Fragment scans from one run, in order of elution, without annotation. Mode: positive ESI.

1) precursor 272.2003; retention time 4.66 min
159.067(32.4)
160.072(2.8)
172.076(15.7)
173.080(2.5)
175.062(2.9)
184.075(11.5)
185.080(7.0)
186.083(2.2)
270.184(20.3)
272.201(100.0)

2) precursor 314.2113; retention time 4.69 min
159.066(60.9)
160.073(16.0)
162.055(12.5)
172.075(46.9)
174.056(11.8)
175.060(13.1)
184.074(21.4)
216.101(12.8)
296.201(13.1)
314.211(100.0)

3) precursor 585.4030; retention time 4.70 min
288.194(74.8)
289.194(7.0)
296.203(23.8)
297.202(4.2)
298.217(100.0)
299.217(17.8)
300.192(13.2)
301.198(11.1)
312.197(5.7)
379.178(4.9)

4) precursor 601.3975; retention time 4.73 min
216.101(6.2)
288.194(88.3)
289.199(9.1)
314.213(100.0)
315.216(21.5)

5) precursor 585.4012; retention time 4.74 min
159.072(6.9)
288.195(40.3)
289.195(12.9)
296.201(18.5)
298.216(100.0)
299.217(18.1)
300.206(15.6)
301.210(6.0)
302.310(4.1)
391.194(4.4)

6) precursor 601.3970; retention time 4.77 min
174.061(4.2)
230.114(4.5)
288.196(27.1)
289.194(7.4)
312.199(8.2)
314.209(100.0)
315.216(14.5)

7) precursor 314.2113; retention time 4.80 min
158.059(9.2)
159.068(46.5)
162.056(11.2)
172.075(27.6)
175.063(20.4)
184.075(25.4)
185.083(8.5)
188.070(15.1)
198.089(11.9)
314.212(100.0)

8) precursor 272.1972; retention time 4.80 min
159.069(32.1)
168.077(12.2)
172.076(18.8)
175.060(37.7)
184.081(36.3)
185.080(19.8)
200.068(10.6)
202.047(9.4)
270.188(45.3)
272.200(100.0)

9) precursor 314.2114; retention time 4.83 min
146.059(11.7)
158.059(12.9)
159.067(53.0)
172.075(25.0)
175.061(16.6)
176.068(11.2)
184.075(24.9)
188.069(17.0)
312.201(10.4)
314.210(100.0)

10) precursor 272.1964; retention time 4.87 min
159.068(12.5)
161.068(7.5)
172.075(28.8)
173.078(9.3)
175.065(14.5)
184.074(27.2)
185.084(29.8)
186.090(13.7)
270.182(45.0)
272.197(100.0)

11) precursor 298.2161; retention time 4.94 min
159.067(37.5)
160.072(4.2)
172.075(34.8)
173.077(7.8)
184.074(31.3)
185.082(11.1)
198.089(11.3)
210.092(5.9)
296.204(8.6)
298.216(100.0)

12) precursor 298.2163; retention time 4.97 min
159.067(41.0)
172.074(31.5)
173.080(10.1)
184.074(34.7)
185.082(24.6)
186.088(11.5)
198.092(7.2)
210.089(6.2)
296.200(4.8)
298.215(100.0)

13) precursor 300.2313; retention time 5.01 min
159.068(28.2)
160.073(2.7)
172.075(21.9)
173.082(5.6)
184.076(22.4)
185.081(14.0)
186.090(3.2)
198.093(3.8)
298.217(55.7)
300.233(100.0)

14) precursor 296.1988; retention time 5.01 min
159.068(30.2)
168.081(20.7)
172.075(33.4)
173.078(7.2)
184.074(100.0)
185.082(44.7)
186.090(14.3)
198.090(19.8)
210.089(10.7)
296.202(21.0)

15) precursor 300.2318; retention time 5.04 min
159.067(23.7)
160.071(3.2)
172.075(19.6)
173.080(2.3)
184.075(20.1)
185.084(9.0)
186.087(6.8)
298.217(53.8)
300.232(100.0)

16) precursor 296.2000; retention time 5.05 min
159.067(44.8)
168.080(10.1)
172.076(24.1)
184.075(100.0)
185.081(48.6)
186.090(23.8)
198.094(13.4)
210.089(18.9)
212.103(5.7)
296.201(32.6)

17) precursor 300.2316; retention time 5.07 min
159.067(29.8)
160.070(3.5)
172.074(18.4)
173.082(4.4)
184.075(17.8)
185.082(12.2)
186.090(3.6)
198.089(3.2)
298.216(51.8)
300.232(100.0)

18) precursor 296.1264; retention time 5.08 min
158.064(5.1)
159.066(18.3)
168.079(11.4)
172.072(36.8)
184.075(100.0)
185.083(40.0)
186.091(8.7)
198.089(13.1)
210.093(4.1)
212.101(4.2)

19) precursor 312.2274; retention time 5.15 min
146.060(42.7)
159.067(93.5)
172.074(54.8)
174.052(36.6)
175.062(100.0)
184.074(61.2)
188.070(28.9)
198.087(42.4)
310.213(27.4)
312.227(86.1)

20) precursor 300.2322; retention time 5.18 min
159.067(28.3)
160.071(3.8)
172.076(16.7)
173.081(4.3)
184.076(27.4)
185.083(10.8)
186.089(6.0)
198.090(2.4)
298.217(50.9)
300.233(100.0)

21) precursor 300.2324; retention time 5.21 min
159.068(29.1)
160.070(3.2)
168.080(1.4)
172.075(14.1)
173.081(4.0)
184.074(15.5)
185.083(7.7)
186.090(3.5)
298.215(30.7)
300.233(100.0)

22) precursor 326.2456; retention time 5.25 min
159.068(23.2)
160.071(8.2)
172.074(27.2)
173.079(13.4)
184.075(13.7)
186.088(5.6)
190.034(5.4)
198.089(28.2)
324.232(38.4)
326.246(100.0)

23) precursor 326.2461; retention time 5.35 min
159.067(16.9)
172.075(39.1)
173.080(11.9)
184.074(13.5)
185.082(9.6)
198.091(26.1)
199.097(4.8)
200.108(4.3)
324.232(39.4)
326.247(100.0)

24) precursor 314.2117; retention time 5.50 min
146.059(12.0)
147.066(11.3)
159.067(18.5)
174.055(12.5)
175.061(63.2)
176.063(9.4)
186.053(23.3)
188.071(19.8)
202.084(9.7)
314.216(100.0)

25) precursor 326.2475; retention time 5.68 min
146.018(5.9)
172.079(17.6)
184.076(36.9)
185.083(6.1)
186.089(13.6)
198.089(6.1)
266.062(6.2)
270.185(5.5)
281.287(7.2)
326.247(100.0)

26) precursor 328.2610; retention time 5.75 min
159.069(28.8)
168.082(10.3)
172.073(7.6)
173.078(12.4)
175.062(12.0)
184.077(33.1)
185.082(25.0)
186.084(18.3)
326.245(66.5)
328.261(100.0)

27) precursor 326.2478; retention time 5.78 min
146.025(7.0)
159.064(18.2)
172.071(22.0)
184.074(44.0)
185.076(10.8)
186.094(28.7)
190.032(8.8)
198.092(6.8)
199.113(6.7)
326.245(100.0)

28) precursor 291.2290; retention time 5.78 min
120.046(8.9)
146.061(8.1)
159.067(9.9)
175.064(42.0)
176.059(7.8)
183.062(8.4)
188.068(7.6)
189.088(12.3)
288.194(40.2)
289.200(100.0)

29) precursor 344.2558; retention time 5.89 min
159.066(48.9)
171.055(9.7)
175.062(28.5)
184.073(11.0)
198.080(11.3)
201.090(14.2)
240.230(11.0)
312.231(9.4)
342.248(55.7)
344.256(100.0)

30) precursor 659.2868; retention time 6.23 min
211.079(4.2)
228.049(4.2)
332.147(4.4)
338.016(6.2)
370.287(5.2)
391.155(11.6)
581.248(7.5)
582.236(5.0)
659.289(100.0)

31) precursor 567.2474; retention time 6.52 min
97.099(9.7)
251.058(11.1)
265.258(11.1)
266.064(9.3)
284.181(8.6)
286.180(9.5)
294.060(100.0)
295.063(19.8)
411.974(8.4)
567.248(38.6)

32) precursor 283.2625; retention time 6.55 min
84.082(13.5)
149.131(16.0)
175.061(74.2)
183.071(14.3)
186.055(76.2)
188.071(25.4)
189.070(13.5)
198.089(15.2)
226.101(100.0)
227.098(32.8)

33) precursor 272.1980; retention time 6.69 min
147.067(8.6)
159.067(12.9)
172.073(19.2)
175.065(10.6)
184.075(30.1)
185.081(22.9)
186.050(7.2)
188.073(15.8)
270.186(54.7)
272.201(100.0)

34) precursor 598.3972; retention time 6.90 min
172.082(14.9)
260.161(22.1)
286.194(14.1)
297.193(14.5)
313.095(20.4)
314.201(16.6)
383.067(13.6)
413.217(14.5)
596.293(100.0)
596.846(13.2)

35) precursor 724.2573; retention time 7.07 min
333.035(4.6)
359.042(5.0)
415.106(4.0)
667.203(11.6)
669.199(6.7)
683.234(100.0)
684.235(29.3)
685.227(30.1)
686.235(8.1)

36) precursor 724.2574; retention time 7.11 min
415.107(6.3)
417.114(4.7)
549.223(6.1)
627.168(8.0)
667.205(11.0)
669.203(7.0)
683.231(100.0)
684.239(28.4)
685.232(51.7)
686.218(12.2)

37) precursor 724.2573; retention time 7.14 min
241.193(5.1)
399.080(5.8)
415.103(7.6)
667.193(20.8)
669.196(8.1)
683.234(100.0)
684.232(30.0)
685.230(36.0)
685.436(6.0)
686.234(15.1)

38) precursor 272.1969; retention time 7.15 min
159.065(37.4)
160.074(11.0)
172.069(25.0)
173.076(11.8)
175.058(16.6)
184.079(18.8)
185.081(22.2)
186.055(11.2)
270.185(85.4)
272.200(100.0)

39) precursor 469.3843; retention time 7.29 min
311.294(10.9)
368.361(8.1)
369.341(6.0)
370.350(4.3)
413.386(3.6)
428.305(4.8)
456.946(3.4)
466.919(3.6)
467.346(3.6)
469.383(100.0)

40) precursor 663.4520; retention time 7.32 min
383.144(39.5)
439.204(60.9)
440.206(19.6)
495.262(100.0)
496.271(35.9)
551.328(87.4)
552.329(21.4)
553.334(9.0)
607.388(33.8)
663.447(9.2)

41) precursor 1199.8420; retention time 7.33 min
537.395(100.0)
538.397(25.0)
539.392(7.0)
685.439(12.7)
686.439(4.8)

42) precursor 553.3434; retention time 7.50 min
260.162(16.2)
286.171(15.8)
298.338(14.5)
441.208(25.1)
497.276(100.0)
498.284(42.9)
499.283(19.1)
550.620(75.2)
551.458(16.8)
551.628(46.2)

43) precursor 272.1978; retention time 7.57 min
159.071(24.6)
170.057(6.9)
172.074(17.9)
175.063(30.1)
176.069(8.2)
184.076(31.9)
185.083(7.8)
186.054(7.8)
270.187(48.1)
272.202(100.0)

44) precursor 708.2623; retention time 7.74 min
299.023(9.4)
333.059(6.5)
383.079(6.2)
433.110(6.1)
651.203(9.4)
653.196(5.6)
667.235(100.0)
668.237(34.1)
669.231(45.5)
670.225(9.9)

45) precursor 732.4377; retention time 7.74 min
172.073(10.7)
222.129(8.1)
258.147(31.4)
286.182(9.6)
426.181(11.9)
470.210(9.7)
526.267(81.8)
527.274(22.6)
676.374(15.9)
732.439(100.0)

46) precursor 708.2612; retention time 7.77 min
260.157(9.0)
317.034(11.1)
383.087(11.5)
417.127(12.7)
435.123(12.3)
651.214(20.7)
667.234(100.0)
668.245(46.2)
669.232(54.7)
670.230(11.2)

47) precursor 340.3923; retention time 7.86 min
125.020(8.3)
187.094(9.5)
188.068(8.7)
200.058(12.0)
224.204(10.7)
264.255(11.2)
329.168(13.2)
338.273(9.1)
340.393(100.0)

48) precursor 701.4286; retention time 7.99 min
226.949(7.6)
260.168(5.2)
270.184(5.2)
279.227(4.3)
286.161(5.6)
350.326(4.2)
359.137(4.8)
390.324(5.4)
680.268(4.2)
701.426(100.0)

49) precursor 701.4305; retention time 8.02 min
163.064(5.9)
216.917(5.9)
226.949(15.4)
274.182(5.5)
277.134(5.0)
434.343(5.1)
461.427(4.6)
631.503(5.1)
645.337(5.7)
701.435(100.0)

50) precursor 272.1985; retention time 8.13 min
148.075(11.0)
159.062(31.3)
168.075(13.4)
172.074(26.1)
173.079(15.1)
184.075(57.4)
185.081(30.2)
186.077(12.0)
270.189(52.2)
272.200(100.0)

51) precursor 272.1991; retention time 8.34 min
159.068(24.2)
168.090(6.9)
172.077(14.5)
173.087(7.1)
175.061(13.2)
184.077(17.9)
185.087(12.1)
198.081(13.8)
270.188(16.6)
272.201(100.0)

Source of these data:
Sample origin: Pseudomonas aeruginosa
MS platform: microTOF LC
Study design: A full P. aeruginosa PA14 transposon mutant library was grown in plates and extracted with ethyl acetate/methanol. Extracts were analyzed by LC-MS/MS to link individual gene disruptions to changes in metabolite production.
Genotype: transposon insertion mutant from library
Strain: PA14
Extract: ethyl acetate/methanol
Project: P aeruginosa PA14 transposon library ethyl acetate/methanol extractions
